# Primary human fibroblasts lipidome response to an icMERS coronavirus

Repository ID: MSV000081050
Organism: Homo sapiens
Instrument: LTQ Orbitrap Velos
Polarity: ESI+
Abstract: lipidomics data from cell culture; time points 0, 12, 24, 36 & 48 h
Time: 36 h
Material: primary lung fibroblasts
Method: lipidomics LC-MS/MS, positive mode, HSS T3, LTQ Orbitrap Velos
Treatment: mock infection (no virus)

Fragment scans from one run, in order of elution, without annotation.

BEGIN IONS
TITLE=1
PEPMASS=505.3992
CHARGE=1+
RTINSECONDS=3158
184.102 4
193.140 4
209.258 3
233.164 4
267.305 3
277.344 6
281.035 4
282.256 4
283.175 4
293.366 3
321.371 4
351.256 6
367.386 4
379.404 3
393.462 4
415.301 6
417.322 5
442.418 3
445.494 6
447.428 7
449.471 7
459.536 3
469.552 6
470.469 5
487.545 100
488.534 18
491.246 3
497.210 10
END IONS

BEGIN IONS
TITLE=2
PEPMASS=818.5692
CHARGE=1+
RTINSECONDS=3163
184.008 100
185.039 2
490.382 1
550.362 1
633.728 11
635.631 6
676.564 2
759.535 14
760.761 3
775.625 1
800.870 5
801.722 2
END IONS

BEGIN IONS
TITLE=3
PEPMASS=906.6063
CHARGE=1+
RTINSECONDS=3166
184.104 23
287.039 20
308.272 18
311.275 29
429.216 67
594.780 15
604.026 16
625.539 23
629.787 21
637.564 19
646.614 19
649.869 25
650.597 24
680.622 15
707.657 27
714.522 27
723.849 15
725.514 17
734.670 18
765.660 22
831.723 20
846.718 98
847.663 30
848.729 100
860.734 27
888.685 42
889.936 43
897.177 24
END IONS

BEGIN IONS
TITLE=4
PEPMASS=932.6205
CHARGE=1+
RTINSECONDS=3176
282.329 5
286.991 100
309.341 13
400.289 5
494.448 8
505.551 7
520.763 5
627.738 7
650.347 6
666.298 7
677.390 7
690.792 14
703.716 5
731.597 9
749.541 5
750.874 7
765.733 7
770.748 15
771.556 5
801.394 5
809.545 8
819.714 5
866.556 8
872.535 7
874.798 14
875.719 5
914.057 15
914.883 27
END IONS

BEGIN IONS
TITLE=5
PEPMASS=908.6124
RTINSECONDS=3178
287.006 100
340.407 16
356.119 8
389.278 10
463.382 8
476.526 12
527.540 7
531.940 8
598.474 11
605.711 7
606.474 7
629.767 8
637.641 6
649.771 13
653.459 7
667.643 7
681.930 10
693.513 6
713.963 7
746.552 7
758.769 8
821.780 13
832.854 9
848.559 14
849.704 38
850.694 36
890.868 37
891.802 12
END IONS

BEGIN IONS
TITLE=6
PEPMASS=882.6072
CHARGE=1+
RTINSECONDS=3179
184.096 100
222.096 9
283.267 27
445.377 14
499.341 11
515.673 10
530.683 15
552.781 12
580.453 18
592.917 13
601.845 16
628.373 22
644.878 15
693.825 11
699.688 29
709.204 11
718.362 13
727.035 10
736.611 15
757.598 12
795.768 55
807.797 17
811.750 11
823.768 16
825.058 39
846.571 13
852.773 11
864.793 49
END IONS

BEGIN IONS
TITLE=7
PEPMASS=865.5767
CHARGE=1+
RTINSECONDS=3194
184.015 20
289.253 5
561.625 9
572.590 5
581.392 6
583.494 5
598.523 8
605.586 5
606.663 17
645.602 5
673.234 7
681.750 100
716.089 6
735.887 9
751.946 8
755.411 5
779.919 7
780.995 5
781.862 5
790.954 10
806.946 15
807.811 84
808.901 17
823.902 6
828.796 5
831.867 5
848.682 24
849.802 20
END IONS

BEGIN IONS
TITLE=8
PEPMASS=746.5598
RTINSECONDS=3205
184.021 100
185.005 19
186.081 8
264.292 1
339.322 3
362.246 28
385.313 9
386.392 2
388.359 1
561.660 1
592.685 3
605.634 9
622.695 2
686.796 1
687.632 2
728.701 4
729.551 1
END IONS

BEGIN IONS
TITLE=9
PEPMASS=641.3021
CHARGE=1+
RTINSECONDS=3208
137.032 1
153.098 1
249.250 6
266.064 1
267.262 89
340.055 38
622.026 2
623.554 23
624.371 100
END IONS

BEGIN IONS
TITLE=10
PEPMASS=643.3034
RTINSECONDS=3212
133.089 1
151.116 1
173.124 1
191.230 2
193.178 1
249.151 3
261.167 1
267.212 50
268.229 17
269.225 19
271.246 2
303.235 1
340.055 10
341.163 12
341.959 18
359.332 7
551.492 1
569.649 1
624.325 4
625.492 23
626.322 100
END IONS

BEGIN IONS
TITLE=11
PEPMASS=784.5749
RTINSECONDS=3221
184.035 100
184.997 20
185.999 5
207.932 4
262.034 4
577.658 2
599.709 2
630.805 2
643.691 13
697.721 2
724.644 4
725.692 4
767.709 1
END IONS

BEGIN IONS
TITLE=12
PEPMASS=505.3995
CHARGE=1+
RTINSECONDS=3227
123.031 3
179.156 4
237.101 3
249.174 3
251.317 5
266.225 4
267.335 5
325.198 3
335.087 3
365.297 3
389.342 3
403.432 4
405.218 3
415.457 3
431.066 3
441.508 4
445.687 10
446.489 5
447.441 13
449.499 10
463.683 3
468.475 3
469.396 7
486.420 3
487.582 100
488.460 13
497.240 8
499.133 9
END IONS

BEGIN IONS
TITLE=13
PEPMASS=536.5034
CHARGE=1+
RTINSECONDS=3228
149.045 43
152.019 5
167.056 7
221.083 10
239.095 6
247.202 7
250.254 8
262.252 60
280.265 14
281.051 100
299.062 81
326.963 12
337.697 5
341.021 9
344.977 29
348.226 6
359.029 16
382.168 6
415.037 49
511.230 6
518.496 9
END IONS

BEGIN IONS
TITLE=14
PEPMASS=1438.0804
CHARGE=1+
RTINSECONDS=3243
704.815 2
705.841 24
706.721 69
719.904 2
720.744 9
732.694 100
733.702 13
734.691 1
746.727 12
747.708 1
817.835 1
856.763 1
889.773 4
915.758 38
916.792 13
917.793 1
1379.239 4
END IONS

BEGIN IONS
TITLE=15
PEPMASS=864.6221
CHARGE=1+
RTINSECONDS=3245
657.718 1
679.662 59
732.660 21
733.650 100
766.816 2
777.617 2
804.865 1
805.587 2
806.670 12
846.724 2
847.771 1
END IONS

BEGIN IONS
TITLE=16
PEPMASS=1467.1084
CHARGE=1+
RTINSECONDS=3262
706.735 1
707.642 3
708.720 1
732.663 50
733.678 100
734.667 99
735.660 37
746.712 7
747.688 13
748.757 12
749.771 7
759.814 3
760.806 3
761.721 2
818.839 1
819.836 1
916.465 5
917.739 7
918.684 3
1407.325 2
1408.185 7
END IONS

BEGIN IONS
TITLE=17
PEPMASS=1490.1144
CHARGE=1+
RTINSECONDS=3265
732.680 90
733.709 2
746.691 12
756.729 1
758.657 100
772.701 12
783.704 1
915.679 4
941.717 6
1431.176 5
END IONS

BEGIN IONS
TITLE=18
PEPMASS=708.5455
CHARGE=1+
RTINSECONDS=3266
125.000 3
184.073 100
185.077 26
186.078 13
END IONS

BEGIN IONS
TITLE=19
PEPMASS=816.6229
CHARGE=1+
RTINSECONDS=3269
184.025 20
185.115 1
629.711 7
630.719 9
631.714 100
632.569 1
675.670 18
718.731 9
757.640 7
758.813 10
798.829 4
END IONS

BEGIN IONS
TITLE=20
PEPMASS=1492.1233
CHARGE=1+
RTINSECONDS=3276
732.727 63
733.726 90
734.731 42
746.765 9
747.753 13
748.761 7
758.717 63
759.749 100
760.749 54
772.763 10
773.792 15
774.749 8
844.850 1
915.775 3
916.810 5
917.879 4
941.801 3
942.781 6
943.796 4
1432.241 3
1433.279 10
END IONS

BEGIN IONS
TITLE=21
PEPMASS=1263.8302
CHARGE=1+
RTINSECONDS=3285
336.165 16
589.251 8
614.017 22
632.788 60
733.027 25
754.766 8
756.582 32
763.608 13
782.734 10
793.578 25
794.785 32
806.721 24
828.896 17
873.889 47
955.879 5
956.987 100
970.816 64
971.802 58
972.725 71
1101.875 12
1102.892 19
1141.213 14
1149.728 7
1204.138 12
1208.141 15
1246.076 26
1246.885 31
END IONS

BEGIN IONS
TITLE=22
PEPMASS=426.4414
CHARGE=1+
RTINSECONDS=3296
109.122 4
113.112 5
128.046 4
129.042 4
139.814 6
153.168 6
185.237 9
214.161 6
240.293 9
253.127 4
259.272 8
311.666 6
324.249 8
327.184 5
334.222 5
337.310 6
340.755 8
352.393 15
355.340 5
361.068 6
366.222 6
381.049 6
382.446 5
384.663 16
390.363 12
409.502 100
410.427 5
418.007 10
END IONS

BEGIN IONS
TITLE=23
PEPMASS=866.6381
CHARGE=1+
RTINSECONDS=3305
184.097 6
504.571 1
604.496 1
612.372 1
625.558 2
637.599 1
659.776 1
680.700 1
681.678 100
682.394 2
683.488 10
725.782 7
733.691 2
734.806 4
735.778 7
768.816 2
777.748 1
781.671 2
806.976 3
807.764 10
808.720 80
848.819 3
849.799 1
END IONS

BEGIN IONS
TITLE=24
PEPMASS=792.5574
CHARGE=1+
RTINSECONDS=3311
91.054 1
93.069 2
95.085 4
97.101 2
105.070 1
107.085 1
109.101 3
111.117 1
117.070 2
119.085 1
121.101 3
123.117 1
125.000 3
131.086 2
133.101 1
135.117 2
145.101 2
149.132 1
184.073 100
185.077 1
264.268 2
265.253 4
339.288 2
356.295 2
605.550 2
606.553 4
607.557 19
651.534 40
END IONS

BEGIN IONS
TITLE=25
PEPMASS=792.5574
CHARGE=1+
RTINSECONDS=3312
183.989 7
605.666 9
606.700 16
607.639 61
608.274 1
651.624 100
733.531 1
END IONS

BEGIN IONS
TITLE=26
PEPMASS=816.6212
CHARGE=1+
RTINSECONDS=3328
183.985 12
184.964 2
629.671 2
630.784 3
631.664 100
675.598 48
718.585 4
756.901 1
757.819 3
758.732 13
773.670 2
798.727 3
END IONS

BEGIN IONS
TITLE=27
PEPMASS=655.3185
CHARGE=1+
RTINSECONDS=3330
125.135 1
137.060 2
165.213 2
167.078 2
175.113 1
185.106 1
201.121 1
251.075 1
255.155 1
281.239 74
339.972 32
371.335 4
508.525 1
524.756 2
592.705 1
595.715 1
597.597 3
599.559 1
636.178 1
636.956 10
638.290 100
END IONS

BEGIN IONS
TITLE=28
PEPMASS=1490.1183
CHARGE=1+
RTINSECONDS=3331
732.646 89
746.658 12
758.637 100
772.697 14
784.725 1
817.815 1
843.735 1
915.719 5
941.739 5
1198.994 1
1431.114 5
END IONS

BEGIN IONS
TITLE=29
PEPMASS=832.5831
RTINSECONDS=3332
184.020 84
355.253 1
522.492 1
550.528 1
647.718 2
648.694 3
649.637 17
745.746 1
771.845 1
772.746 21
773.674 100
774.485 1
END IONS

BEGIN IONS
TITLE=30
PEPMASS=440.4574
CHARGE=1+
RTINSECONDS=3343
122.907 3
156.144 6
169.119 2
177.023 4
213.157 4
215.068 5
281.335 4
283.331 3
311.186 3
338.293 8
339.212 3
342.863 3
357.382 5
370.067 6
382.271 9
384.345 82
385.304 11
395.413 5
396.467 3
398.372 3
405.460 9
408.413 4
410.660 6
412.754 13
420.491 5
422.512 100
423.487 71
432.027 16
END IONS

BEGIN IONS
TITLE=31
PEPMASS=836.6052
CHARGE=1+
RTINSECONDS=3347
184.053 100
185.038 20
186.078 7
207.996 1
262.067 7
523.585 2
553.489 1
554.554 1
629.685 1
651.671 16
749.732 5
754.725 6
777.865 5
778.703 1
END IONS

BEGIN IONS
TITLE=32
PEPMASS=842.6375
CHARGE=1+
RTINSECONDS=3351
184.027 7
655.730 4
656.689 9
657.673 100
659.568 1
701.638 44
744.728 2
782.854 3
783.610 11
784.669 11
824.778 2
END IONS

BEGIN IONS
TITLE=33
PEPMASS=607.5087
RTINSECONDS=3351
95.085 3
97.101 1
109.101 2
121.101 1
279.268 2
383.141 5
439.203 32
495.266 100
551.329 16
END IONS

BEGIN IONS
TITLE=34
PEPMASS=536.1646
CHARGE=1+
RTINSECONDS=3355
147.066 10
149.045 59
167.056 9
207.033 1
221.085 15
223.064 12
225.043 5
239.095 5
281.051 100
283.030 1
297.083 1
299.062 89
326.966 13
341.018 16
344.977 26
355.071 4
359.029 14
399.006 1
415.037 51
503.108 2
END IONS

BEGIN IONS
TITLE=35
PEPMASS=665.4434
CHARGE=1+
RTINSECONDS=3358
184.076 18
185.118 9
336.190 10
345.319 5
371.203 5
489.677 3
546.621 3
550.669 3
552.747 11
553.598 15
569.558 4
577.471 3
603.716 3
605.811 3
607.543 15
609.428 99
610.278 3
620.665 5
623.641 5
629.612 6
630.806 22
631.840 5
637.792 4
646.623 4
647.699 100
648.613 54
653.025 6
657.663 5
END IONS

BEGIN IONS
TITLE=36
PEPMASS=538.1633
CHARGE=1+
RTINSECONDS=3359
147.066 15
149.045 87
150.044 9
151.042 26
167.055 14
221.085 18
223.066 14
225.059 8
239.095 8
281.051 88
282.052 38
283.048 99
299.062 74
300.062 40
301.059 90
328.963 12
341.018 7
343.016 18
344.976 11
345.977 9
346.974 27
359.029 7
360.029 7
361.026 22
415.036 15
416.037 17
417.035 100
505.108 6
END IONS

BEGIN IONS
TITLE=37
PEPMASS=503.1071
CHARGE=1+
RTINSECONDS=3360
147.066 17
149.045 100
167.055 17
221.084 24
225.043 2
239.095 9
264.268 4
281.051 77
283.030 1
299.062 69
324.986 2
326.966 20
341.018 20
344.977 44
359.029 19
399.005 2
415.037 50
END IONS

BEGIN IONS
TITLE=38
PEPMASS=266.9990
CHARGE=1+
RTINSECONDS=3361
119.956 2
129.027 2
143.998 2
164.202 2
223.978 25
224.979 100
249.986 3
250.987 4
END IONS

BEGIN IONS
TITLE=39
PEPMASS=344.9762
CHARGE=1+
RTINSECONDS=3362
104.935 30
106.131 37
121.019 12
123.076 39
149.085 17
164.080 29
177.150 17
203.013 60
259.277 33
275.190 30
285.157 100
289.343 13
303.882 11
325.272 18
326.320 31
331.180 51
END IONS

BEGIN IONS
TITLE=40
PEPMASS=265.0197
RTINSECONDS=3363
85.043 9
110.940 5
123.110 10
132.167 69
133.094 29
138.094 8
149.024 22
153.085 9
167.119 4
206.191 19
223.071 4
247.295 100
255.110 15
256.175 13
END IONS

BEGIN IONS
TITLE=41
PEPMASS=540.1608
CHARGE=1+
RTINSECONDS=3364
147.066 10
149.045 68
150.044 16
151.042 46
167.055 11
223.079 12
225.060 13
281.051 28
282.052 28
283.048 100
284.049 36
285.046 38
299.061 27
300.062 24
301.059 95
302.059 32
303.057 39
330.963 8
343.016 13
345.014 10
346.974 20
347.974 10
348.972 17
361.025 12
363.025 11
417.034 32
418.034 25
419.033 81
END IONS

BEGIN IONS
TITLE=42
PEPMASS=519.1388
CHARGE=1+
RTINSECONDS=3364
147.066 13
149.045 74
167.056 12
181.187 2
207.034 2
221.084 15
223.065 7
225.043 6
239.096 4
244.910 2
281.051 100
290.008 2
299.062 94
321.294 2
326.965 16
341.017 11
344.976 30
355.070 4
359.029 15
415.036 29
END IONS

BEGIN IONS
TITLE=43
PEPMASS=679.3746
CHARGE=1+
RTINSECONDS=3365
151.134 1
165.167 1
184.008 6
209.147 1
223.178 1
305.336 21
322.074 49
323.348 100
340.422 1
371.167 1
533.651 1
555.592 3
623.460 3
659.315 2
660.822 5
661.747 22
662.438 90
END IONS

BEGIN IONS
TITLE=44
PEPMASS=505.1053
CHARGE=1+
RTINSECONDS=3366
147.066 15
149.045 100
150.043 12
151.041 27
167.055 15
221.085 16
222.085 5
223.081 8
239.094 5
281.051 42
282.052 17
283.048 49
299.062 37
300.062 17
301.059 41
326.964 7
327.965 5
328.962 16
342.018 4
343.015 14
344.977 15
345.977 13
346.974 37
359.029 7
361.026 14
415.038 6
416.037 7
417.035 54
END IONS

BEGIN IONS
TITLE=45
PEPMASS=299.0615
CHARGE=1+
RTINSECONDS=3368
109.102 4
140.072 10
146.984 10
165.130 4
179.195 6
183.210 4
189.230 22
197.103 16
199.106 13
206.168 9
209.090 4
211.222 6
217.118 7
221.207 26
239.206 18
240.267 17
241.148 34
253.218 3
255.277 12
257.288 14
264.238 6
280.179 12
281.202 100
282.314 32
283.021 32
END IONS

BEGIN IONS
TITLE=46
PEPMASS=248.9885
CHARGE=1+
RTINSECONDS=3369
118.122 2
132.139 6
182.151 2
223.026 4
238.967 4
239.966 2
248.988 100
END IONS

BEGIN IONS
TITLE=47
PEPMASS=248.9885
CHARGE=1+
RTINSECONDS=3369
118.117 14
121.109 1
123.077 1
132.120 100
150.144 3
153.152 1
161.157 7
165.194 1
175.228 1
176.122 5
179.130 2
189.154 2
191.187 2
226.107 2
231.216 11
239.046 8
240.123 2
243.084 2
END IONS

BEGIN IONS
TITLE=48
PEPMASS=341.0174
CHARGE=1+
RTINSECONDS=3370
85.054 2
97.134 4
109.028 3
111.085 6
122.123 2
123.132 3
125.095 2
126.959 1
135.115 2
137.163 2
150.144 2
159.208 1
164.138 1
165.204 4
169.019 2
171.102 3
173.198 2
181.071 3
229.131 2
267.256 15
271.338 2
281.325 5
284.307 1
285.331 18
298.334 4
324.989 100
326.025 86
327.108 5
END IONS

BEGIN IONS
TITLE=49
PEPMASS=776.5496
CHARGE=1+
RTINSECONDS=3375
184.025 4
293.274 2
385.310 19
386.297 32
387.311 22
390.292 73
391.328 100
392.317 56
509.334 1
510.423 1
591.574 27
607.660 3
634.739 2
635.619 37
717.709 2
733.525 14
757.691 3
758.642 25
END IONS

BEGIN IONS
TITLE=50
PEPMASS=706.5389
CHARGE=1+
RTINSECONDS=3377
184.016 100
185.015 3
266.262 39
267.249 2
268.298 2
420.449 2
565.612 4
688.753 2
END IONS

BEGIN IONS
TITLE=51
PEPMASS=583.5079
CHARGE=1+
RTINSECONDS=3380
135.040 3
145.073 3
161.095 4
187.167 3
189.200 4
201.182 4
203.132 7
259.268 3
261.191 5
267.256 5
269.224 21
271.308 4
277.233 6
279.255 100
281.309 3
283.332 4
285.231 16
287.318 8
303.308 3
313.361 3
425.505 6
493.564 3
509.616 9
525.551 4
527.481 16
547.607 5
565.711 38
566.675 3
END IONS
